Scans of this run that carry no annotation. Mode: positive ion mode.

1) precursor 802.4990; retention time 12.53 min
802.4999;100
798.5509;8
729.4064;6
199.0915;6
271.1492;5
799.5530;5
134.0874;4
567.2955;4
229.1073;4
463.2509;4
133.0856;3
781.5574;3
243.1231;3
464.2488;3

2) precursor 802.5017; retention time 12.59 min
802.4971;100
798.5468;9
479.2484;7
799.5471;7
729.3992;5
287.1427;5
199.0942;5
391.1962;5
233.1869;4
246.1060;4
134.0849;4
463.2485;4
229.1003;3
232.0970;3

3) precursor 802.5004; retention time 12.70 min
802.5009;100
799.5479;7
375.1974;4
798.5397;4
199.0924;3
331.1717;3
729.3972;3
419.2227;3
507.2836;3
669.4154;3
544.3129;3
171.0636;3
551.2883;3
798.4963;3

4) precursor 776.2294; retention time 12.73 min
371.0969;100
299.0623;74
773.4496;71
355.0672;59
285.0099;53
359.0308;35
445.1130;35
300.0641;32
223.0618;31
287.0131;31
446.1152;27
266.9997;26
225.0402;24
356.0739;22

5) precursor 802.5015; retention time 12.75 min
802.4988;100
798.5425;10
199.0935;8
689.3591;7
799.5510;6
375.1955;6
463.2445;5
301.1597;5
227.1218;3
287.1312;3
215.0941;3
551.3036;3
798.6232;3
799.1638;3

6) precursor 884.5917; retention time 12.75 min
884.5913;100
713.4418;66
714.4532;52
233.1901;18
133.0828;18
89.0595;14
177.1141;12
277.2155;12
715.4417;11
867.5798;10
271.1518;9
868.5644;9
175.0948;8
713.3661;8

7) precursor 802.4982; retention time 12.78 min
802.4999;100
798.5424;7
799.5438;6
463.2467;5
246.1059;4
670.4171;3
669.4111;3
215.0855;3
435.2248;3
190.9041;3
479.2371;3
271.1573;2
781.5352;2
548.6309;2

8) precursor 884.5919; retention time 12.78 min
884.5930;100
713.4340;53
233.1906;30
277.2146;22
714.4560;21
133.0831;15
89.0571;13
715.4471;10
121.0655;8
177.1135;8
87.0426;7
311.2946;7
714.4114;6
147.0833;6

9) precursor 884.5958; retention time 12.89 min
713.4396;100
884.5888;85
133.0848;38
277.2162;31
89.0572;31
714.4626;19
233.1847;17
259.1992;15
147.0748;11
117.0682;9
123.0889;8
121.0664;8
131.0691;8
867.5510;7

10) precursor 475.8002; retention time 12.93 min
165.0894;100
89.0572;86
473.8161;81
363.1776;79
408.7550;73
133.0858;64
473.3223;62
475.7942;62
464.8140;53
166.0900;51
459.2748;51
233.1847;49
411.2402;47
113.1442;44

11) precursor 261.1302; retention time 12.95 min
261.1277;100
230.8888;6

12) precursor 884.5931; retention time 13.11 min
884.5877;100
713.4436;65
89.0580;43
233.1891;28
714.4481;27
277.2136;26
133.0831;15
234.1922;12
715.4608;8
147.0781;8
478.2814;8
87.0398;7
151.0672;7
159.1023;6

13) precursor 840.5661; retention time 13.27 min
840.5752;100
669.4166;38
233.1867;22
277.2125;19
133.0836;17
177.1119;16
670.4217;15
163.1091;10
89.0568;9
87.0463;9
259.2039;8
121.0599;8
824.5310;7
209.1148;6

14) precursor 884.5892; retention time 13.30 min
713.4419;100
884.6017;78
714.4387;35
277.2120;21
233.1885;20
715.4429;18
133.0873;18
757.4723;11
165.0909;11
89.0576;9
243.1111;9
758.4695;9
121.0649;8
234.1950;8

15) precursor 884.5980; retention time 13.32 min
713.4391;100
884.5909;97
714.4461;40
233.1892;33
277.2144;18
133.0857;16
868.5931;13
757.4795;12
89.0596;12
177.1145;12
867.5554;10
548.9839;9
321.2307;9
881.6056;9

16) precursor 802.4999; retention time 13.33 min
802.4976;100
798.5480;9
375.1987;7
800.5696;5
331.1680;4
463.2535;4
199.0927;3
243.1182;3
185.0751;3
133.0846;3
551.3134;3
188.0731;3
134.0854;3
171.0645;3

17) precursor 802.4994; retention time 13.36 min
802.4981;100
798.5430;10
669.4045;8
185.0741;6
463.2434;6
713.4450;5
246.1031;5
359.2038;4
799.5443;4
287.1540;3
243.1153;3
567.2823;3
781.5240;3
271.1492;3

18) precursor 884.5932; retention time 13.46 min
884.5955;100
713.4399;66
714.4453;65
277.2166;24
715.4551;24
133.0867;21
89.0578;20
233.1800;18
121.0627;15
757.4700;12
131.0703;12
165.0918;9
429.0412;9
867.5884;9

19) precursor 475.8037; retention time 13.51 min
467.2966;100
133.0854;91
459.2912;87
89.0593;83
411.7148;79
277.2201;73
121.0651;70
409.2523;67
473.3283;66
318.2036;61
411.2287;57
348.2177;51
408.7438;49
234.1918;46

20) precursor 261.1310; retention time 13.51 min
261.1294;100
259.1148;13
259.2348;5

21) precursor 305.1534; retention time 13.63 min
305.1563;100
303.1337;12
79.9182;12
212.2431;6
216.8988;2

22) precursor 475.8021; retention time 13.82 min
475.8038;100
233.1904;64
464.8185;52
133.0810;50
467.2935;48
459.2748;40
89.0589;38
465.3148;33
177.1113;29
411.7321;25
277.2312;23
311.1270;23
411.2246;23
204.1095;22

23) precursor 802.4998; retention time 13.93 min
802.5005;100
798.5459;10
799.5483;7
375.1960;5
669.4237;4
730.3999;4
303.1385;3
670.4102;3
301.1604;3
260.1356;2
284.8089;2
551.3066;2
800.5215;2
246.1044;2

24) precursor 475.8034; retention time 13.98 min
411.2266;100
475.8089;80
451.2267;65
464.8206;64
133.0820;61
177.1147;56
467.7867;56
254.1382;54
465.3098;51
89.0577;48
277.2106;46
459.2708;45
305.1587;41
467.2917;38

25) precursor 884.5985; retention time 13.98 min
884.5962;100
713.4458;32
277.2140;20
133.0825;19
233.1913;15
714.4559;13
87.0403;8
715.4407;7
815.1598;7
757.4662;7
867.5596;7
89.0582;6
135.0870;6
419.2229;6

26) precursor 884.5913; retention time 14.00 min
884.5927;100
713.4444;61
714.4407;31
233.1870;30
277.2151;22
121.0617;14
89.0540;14
177.1041;13
271.1491;9
297.1688;9
133.0854;9
234.1920;9
867.5627;9
131.0701;8

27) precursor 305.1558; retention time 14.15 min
305.1569;100
303.1395;13
90.9771;4
212.2419;4
173.0096;3

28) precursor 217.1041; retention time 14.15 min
217.1053;100
90.9751;19
80.9556;10
80.9478;8

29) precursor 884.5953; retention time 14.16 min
884.5888;100
713.4566;12
714.4590;10
233.1904;9
133.0861;9
89.0573;8
277.2303;6
234.1911;5
177.1152;5
551.2989;4
757.4738;4
133.0640;3
794.2547;3
868.5671;3

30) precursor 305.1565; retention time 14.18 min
305.1543;100
303.1399;10
227.1309;4
118.9708;2
209.1149;1
275.1143;1
80.9446;1
120.9730;1
127.0331;1
267.7343;1
90.9688;1

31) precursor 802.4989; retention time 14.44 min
802.5024;100
798.5427;6
199.0918;5
799.6556;4
311.2908;4
287.1466;4
133.0830;4
729.4020;4
799.5682;4
798.6376;3
463.2458;3
669.4097;3
127.0368;3
730.4032;2

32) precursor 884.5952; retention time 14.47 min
884.5964;100
233.1879;21
277.2149;16
158.9643;14
133.0846;14
867.5636;13
713.4482;12
714.4363;12
147.0800;11
226.9537;8
278.2213;8
89.0615;8
234.2032;7
259.2097;7

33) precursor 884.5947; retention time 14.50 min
884.5941;100
89.0577;24
277.2161;23
233.1901;23
713.4504;16
133.0861;15
87.0437;10
757.4688;8
868.5776;6
226.9526;5
715.4493;5
134.0888;4
493.3042;4
207.1047;4

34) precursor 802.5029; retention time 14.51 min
802.5005;100
798.5517;14
271.1487;4
199.0961;4
799.6400;3
347.1649;3
669.4177;3
311.2865;3
479.2441;3
215.0858;3
567.2966;3
463.2501;2
799.4627;2
155.0651;2

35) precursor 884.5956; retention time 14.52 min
884.5918;100
233.1913;33
277.2150;27
89.0575;26
133.0838;17
713.4356;13
177.1064;12
147.0811;11
149.0999;11
133.1015;8
175.0993;8
867.5538;8
221.1371;8
158.9633;7

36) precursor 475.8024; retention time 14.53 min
467.2906;100
89.0571;87
408.7573;83
464.8080;65
475.8047;57
165.0891;53
467.7943;42
473.3527;37
121.0634;35
233.1821;33
411.2205;31
465.3215;31
459.2900;28
459.2655;26

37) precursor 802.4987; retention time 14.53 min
802.4998;100
799.5405;7
798.5446;6
567.2914;6
89.0585;5
287.1462;4
551.2902;4
311.2944;3
669.4061;3
226.9519;3
199.0937;3
227.1214;3
243.1187;3
391.1913;3

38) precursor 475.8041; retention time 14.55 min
467.2897;100
475.8017;92
408.7447;85
133.0853;77
465.3176;50
121.0647;48
459.2774;45
144.0764;45
464.8160;43
89.0606;41
166.0904;38
466.3220;37
199.0920;36
232.1248;36

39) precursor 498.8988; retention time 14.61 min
226.9498;100
158.9643;43
90.9748;42
362.9232;39
121.0650;27
497.2234;20
496.3177;19
304.1898;18
489.3154;18
294.9493;14
486.8461;13
497.1964;13
219.1219;12
388.8689;12

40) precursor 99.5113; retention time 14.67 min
97.0087;100
98.0070;83
88.0043;52
89.0012;39
97.0484;6

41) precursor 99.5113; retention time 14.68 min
97.0076;100
88.0041;56
89.0014;21
97.0262;14
97.0496;11
87.0030;10
98.0062;8
92.9475;7
76.9315;5

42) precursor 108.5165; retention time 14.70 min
87.0012;100
96.0072;43
105.0163;22
85.0046;17
97.1352;17
100.9396;17
99.0099;14
95.0095;13
98.0174;11
88.0032;11
97.0273;8
100.0811;7

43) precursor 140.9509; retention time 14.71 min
140.9506;100
90.9480;17
97.9633;16
87.9308;13
84.0853;12
74.9549;11
99.9457;10
101.9500;9
111.9483;9
115.9617;8
120.9504;7
74.9370;6
117.9335;6

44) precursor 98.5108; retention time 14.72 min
87.0028;100
96.0079;45
86.0049;11
92.9469;9
88.0056;8
90.9440;7
97.0103;6
86.1135;6
95.0098;5
84.9450;4

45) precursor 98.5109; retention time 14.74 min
87.0039;100
96.0095;46
97.0095;28
87.1011;11
84.9958;10
90.9456;9
87.9912;7

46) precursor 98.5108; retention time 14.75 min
96.0096;100
87.0023;83
97.0084;74
88.0059;29
93.0021;22
96.1062;16

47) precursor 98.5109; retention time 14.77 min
87.0036;100
96.0093;77
97.0074;61
86.0075;17
90.9452;14
95.0108;12

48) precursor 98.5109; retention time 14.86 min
87.0027;100
96.0082;89
86.0054;27
77.9967;18
97.0063;11
86.8632;7
90.9482;7
76.9979;6
87.0372;5
83.8851;3

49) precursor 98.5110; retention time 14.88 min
87.0025;100
96.0084;87
90.0093;11
90.9495;4
97.0105;4
95.0106;3

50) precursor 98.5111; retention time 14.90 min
87.0037;100
96.0084;94
95.0102;10
90.9461;9
86.0052;6
88.0035;6
92.9485;5
96.8694;3

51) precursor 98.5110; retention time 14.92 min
87.0027;100
96.0078;93
95.0104;15
86.0037;11
97.0086;9
90.9492;6
77.9979;4

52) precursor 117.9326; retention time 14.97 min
87.0030;100
113.9629;46
96.0060;29
88.0028;22
90.9459;21
99.9478;21
115.9622;20
86.0069;14
85.0044;14
112.9840;10
77.9997;8
83.9326;7
84.9366;7
108.9588;7

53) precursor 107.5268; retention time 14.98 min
87.0022;100
96.0078;66
99.9437;18
86.0070;13
81.9352;12
77.9975;11
105.9302;7
90.9464;4

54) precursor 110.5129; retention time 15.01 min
87.0031;100
99.9472;49
96.0090;47
88.0022;19
97.0071;14
106.0119;14
90.9501;10
99.0144;6
86.0063;6
88.9496;5
105.0141;5

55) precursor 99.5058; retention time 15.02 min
96.0075;100
87.0024;87
90.9477;22
97.0071;20
92.9439;5

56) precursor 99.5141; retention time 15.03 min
87.0035;100
96.0071;63
90.9457;21
81.9353;8
76.9314;6

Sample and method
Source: Citrus sinensis
Acquired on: maXis 4G
Material: leaf
Extract: ethanol (100%)
Study: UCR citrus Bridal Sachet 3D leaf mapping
